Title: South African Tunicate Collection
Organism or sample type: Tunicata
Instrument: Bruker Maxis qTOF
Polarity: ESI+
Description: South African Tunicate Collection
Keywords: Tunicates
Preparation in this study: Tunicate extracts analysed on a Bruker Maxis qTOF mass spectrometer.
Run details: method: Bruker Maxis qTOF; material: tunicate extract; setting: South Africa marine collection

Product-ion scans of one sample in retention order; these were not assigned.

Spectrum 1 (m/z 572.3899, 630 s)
mz	Relative
572.393	100.0
570.351	2.9
512.369	4.6
461.272	3.0
460.267	10.5
400.246	11.6
348.141	2.3
330.121	2.4
317.172	3.4
288.121	5.9
267.139	2.5
266.142	7.7
248.128	6.2
220.134	6.1
203.129	3.9
202.124	12.1
193.121	2.4
175.112	3.9

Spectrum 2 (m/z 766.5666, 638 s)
mz	Relative
766.571	16.5
764.642	5.9
764.534	8.1
763.622	9.1
763.450	9.9
625.520	6.4
500.386	5.1
432.297	6.9
411.276	4.8
341.300	6.6
283.114	9.8
266.844	5.0
185.078	16.3
184.074	100.0
184.016	4.8
168.081	10.6
150.146	4.9
125.001	7.3

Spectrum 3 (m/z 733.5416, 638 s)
mz	Relative
733.542	100.0
731.497	7.0
730.617	9.4
730.542	6.7
729.606	6.7
604.503	6.6
591.540	7.1
482.256	6.2
452.274	6.0
378.273	6.1
360.259	11.5
359.255	9.7
339.291	10.3
311.256	6.4
295.829	5.9
253.069	9.5
184.077	39.5
181.047	8.2

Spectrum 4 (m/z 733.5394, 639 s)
mz	Relative
733.546	100.0
730.543	12.7
729.573	11.1
714.571	8.6
383.206	12.7
378.274	10.4
359.261	8.5
339.288	7.0
338.243	7.5
280.306	11.8
271.082	12.0
253.073	9.5
252.134	7.9
197.079	6.9
184.074	50.3
183.095	7.6
163.079	8.9
159.116	9.2

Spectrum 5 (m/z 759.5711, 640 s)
mz	Relative
759.575	100.0
757.580	6.6
757.480	7.4
756.469	6.5
648.459	11.6
647.449	29.8
578.491	6.3
535.318	15.0
340.284	6.3
337.100	7.5
333.168	7.6
293.174	8.6
185.080	15.9
184.075	76.3
168.077	10.9
150.071	5.6
125.001	7.5
95.086	8.1

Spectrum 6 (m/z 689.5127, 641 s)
mz	Relative
689.517	100.0
687.492	11.9
687.461	11.2
687.410	6.4
647.534	6.1
646.471	4.9
645.481	5.8
566.371	6.0
549.492	6.6
547.481	8.2
382.311	5.5
313.195	5.9
311.265	5.7
280.248	5.8
238.231	6.8
235.143	5.4
214.246	5.5
184.077	7.4

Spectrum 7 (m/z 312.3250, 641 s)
mz	Relative
312.327	100.0
310.271	9.1
294.178	8.1
273.243	6.1
255.125	9.3
237.110	14.0
209.117	19.5
201.126	6.5
197.088	8.7
153.059	6.2
149.062	12.6
145.872	8.1
144.091	6.9

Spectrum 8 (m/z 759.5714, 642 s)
mz	Relative
759.574	100.0
757.561	7.9
697.475	3.8
647.450	24.1
577.509	3.8
575.543	5.0
562.369	3.9
536.329	7.8
535.324	7.6
423.206	4.7
397.277	3.8
379.202	5.6
361.266	4.1
339.292	3.7
265.103	3.8
184.075	83.3
168.079	8.1
105.071	3.9

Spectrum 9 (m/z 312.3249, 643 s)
mz	Relative
312.327	100.0
310.260	2.1
255.128	5.6
237.116	3.7
229.196	2.8
212.152	3.1
210.129	3.3
209.120	4.2
191.147	2.5
191.113	2.7
171.120	2.8
153.059	3.1
149.063	3.9
135.043	4.0
130.123	2.8
116.103	3.7
105.032	3.0
102.090	5.0

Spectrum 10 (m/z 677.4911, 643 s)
mz	Relative
677.498	100.0
675.539	9.4
675.444	26.9
645.485	9.0
365.132	13.5
339.348	23.5
338.342	23.1
311.257	10.1
306.320	8.6
298.105	11.3
279.088	12.1
261.077	10.3
239.094	22.7
233.082	9.6
191.106	9.3
184.076	9.2
144.066	8.7
134.858	8.6

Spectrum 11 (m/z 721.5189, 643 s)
mz	Relative
721.523	100.0
719.546	9.6
719.485	14.6
719.451	19.0
718.581	7.1
671.094	7.3
659.445	9.6
583.519	9.0
484.279	7.3
466.286	7.9
364.261	15.2
361.275	31.6
337.090	6.8
333.192	10.8
247.171	7.9
184.108	7.0
184.072	22.6
155.112	8.8

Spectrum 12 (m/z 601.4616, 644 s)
mz	Relative
601.463	100.0
599.534	4.5
599.421	8.7
598.411	4.5
596.176	3.2
381.330	2.9
322.170	6.0
306.242	3.5
304.157	3.8
292.201	6.1
276.157	2.9
245.122	4.8
235.135	4.8
172.149	5.2
171.072	4.1
135.121	4.5

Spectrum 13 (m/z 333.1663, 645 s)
mz	Relative
333.168	100.0
331.266	8.8
331.208	19.5
292.259	7.5
255.181	8.0
231.075	7.5
150.065	6.6

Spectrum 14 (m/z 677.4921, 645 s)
mz	Relative
677.495	100.0
675.482	10.4
674.609	5.1
674.458	9.2
559.462	5.1
551.365	6.3
365.133	5.8
339.345	4.8
335.214	5.0
239.091	8.4
221.080	6.1
211.061	5.9
204.089	3.9
194.089	4.7
193.089	7.4
184.073	7.1
172.067	4.5
135.082	4.6

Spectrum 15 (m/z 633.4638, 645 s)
mz	Relative
633.471	100.0
631.939	4.8
631.572	4.5
631.445	10.6
615.494	7.5
615.435	6.1
560.333	6.0
421.193	5.9
379.345	5.9
375.244	3.8
333.171	11.5
95.086	6.1

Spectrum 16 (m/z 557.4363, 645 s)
mz	Relative
557.439	100.0
555.542	6.0
555.383	9.3
555.331	8.5
554.886	4.2
554.551	12.2
554.363	3.7
553.413	3.7
542.021	5.8
539.418	6.7
537.532	4.5
447.809	5.5
399.318	7.4
312.289	3.7
311.291	8.5
283.263	6.2
270.283	6.4

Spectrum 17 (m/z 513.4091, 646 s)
mz	Relative
513.414	100.0
511.402	10.6
511.364	4.8
510.383	2.6
473.380	2.9
471.315	4.6
455.338	3.3
329.218	3.8
166.161	4.0

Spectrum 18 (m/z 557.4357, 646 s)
mz	Relative
557.439	100.0
555.554	8.1
555.513	3.2
555.382	12.5
554.871	3.2
554.549	3.6
554.383	3.3
519.427	3.0
399.303	4.2
311.291	8.7
283.277	3.0
270.287	5.1
226.251	4.1

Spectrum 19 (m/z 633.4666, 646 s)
mz	Relative
633.469	100.0
631.443	5.8
605.685	5.8
456.796	5.1
413.253	3.8
337.114	5.5
300.269	5.5
247.204	7.0
143.096	5.1

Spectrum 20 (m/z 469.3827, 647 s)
mz	Relative
469.387	100.0
467.345	6.5
466.383	6.1
413.278	4.6
398.836	6.8
337.187	7.0
326.275	7.3
125.132	7.3

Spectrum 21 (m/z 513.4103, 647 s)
mz	Relative
513.413	100.0
511.389	3.0
510.339	5.9
471.798	5.0
456.352	3.9
455.355	8.1
291.807	2.7
203.127	4.2
161.136	4.1

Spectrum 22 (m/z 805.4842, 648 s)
mz	Relative
805.479	7.4
732.419	7.2
693.359	17.6
676.353	7.3
640.606	12.2
637.307	13.4
619.289	11.7
563.227	9.4
528.303	15.8
527.299	17.4
471.236	26.6
416.172	9.1
415.173	28.7
219.178	12.0
185.074	11.5
184.074	100.0
163.111	12.7
146.984	9.6

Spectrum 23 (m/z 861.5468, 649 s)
mz	Relative
861.550	15.0
750.429	47.1
749.427	54.2
731.419	17.7
694.377	21.8
693.365	66.6
675.357	22.3
637.302	36.1
619.294	25.6
563.232	20.5
528.302	35.0
527.300	100.0
472.243	47.9
471.236	61.3
416.180	29.1
415.176	71.8
219.179	18.3
149.062	17.1

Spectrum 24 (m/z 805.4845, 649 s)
mz	Relative
803.610	10.8
803.537	10.7
788.511	12.0
731.406	12.0
694.360	18.3
675.363	10.7
637.309	25.1
625.531	10.6
529.304	14.2
527.303	44.9
471.237	27.1
416.173	12.1
415.178	15.4
413.260	10.4
185.074	15.8
184.073	100.0
163.113	16.9
147.080	13.7

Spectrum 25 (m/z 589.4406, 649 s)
mz	Relative
589.444	100.0
587.802	2.5
587.548	2.3
587.366	4.5
587.303	2.4
586.528	2.5
533.380	4.9
479.262	5.0
477.303	2.2
463.306	2.8
410.075	2.8
367.137	3.6
281.921	2.9
213.078	6.4
211.065	5.1
186.087	3.4
156.078	2.4
142.061	4.0

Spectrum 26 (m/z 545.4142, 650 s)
mz	Relative
545.418	100.0
543.440	7.1
543.392	8.6
543.360	6.1
542.526	5.6
542.380	5.1
420.271	8.0
419.290	6.2
293.141	12.2
199.103	5.3
140.081	6.6

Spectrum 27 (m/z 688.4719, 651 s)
mz	Relative
688.480	100.0
686.450	31.5
632.418	23.1
631.415	23.9
628.447	14.7
579.307	20.6
519.295	31.1
459.265	20.9
407.162	21.4
269.105	25.6
252.092	21.0
251.093	91.0
233.083	24.1
223.097	27.2
205.086	28.9
187.076	12.9
184.072	20.6
177.089	19.2

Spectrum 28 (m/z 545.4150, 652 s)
mz	Relative
545.417	100.0
543.570	2.5
543.393	3.1
542.480	2.5
542.359	3.4
515.502	2.5
501.301	2.8
485.800	2.9
429.393	3.5
420.275	5.1
419.274	5.6
412.390	3.5
351.248	2.8
321.144	3.5
293.136	5.1
157.085	3.1
142.059	3.1
110.062	3.4

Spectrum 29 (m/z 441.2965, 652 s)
mz	Relative
441.295	100.0
439.334	11.2
439.299	4.5
424.348	6.1
360.171	6.0
355.221	6.1
160.101	6.6

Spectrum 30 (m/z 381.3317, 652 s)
mz	Relative
379.321	84.6
379.288	69.2
379.208	66.1
184.074	83.1
173.098	69.2
168.089	100.0
135.120	72.3
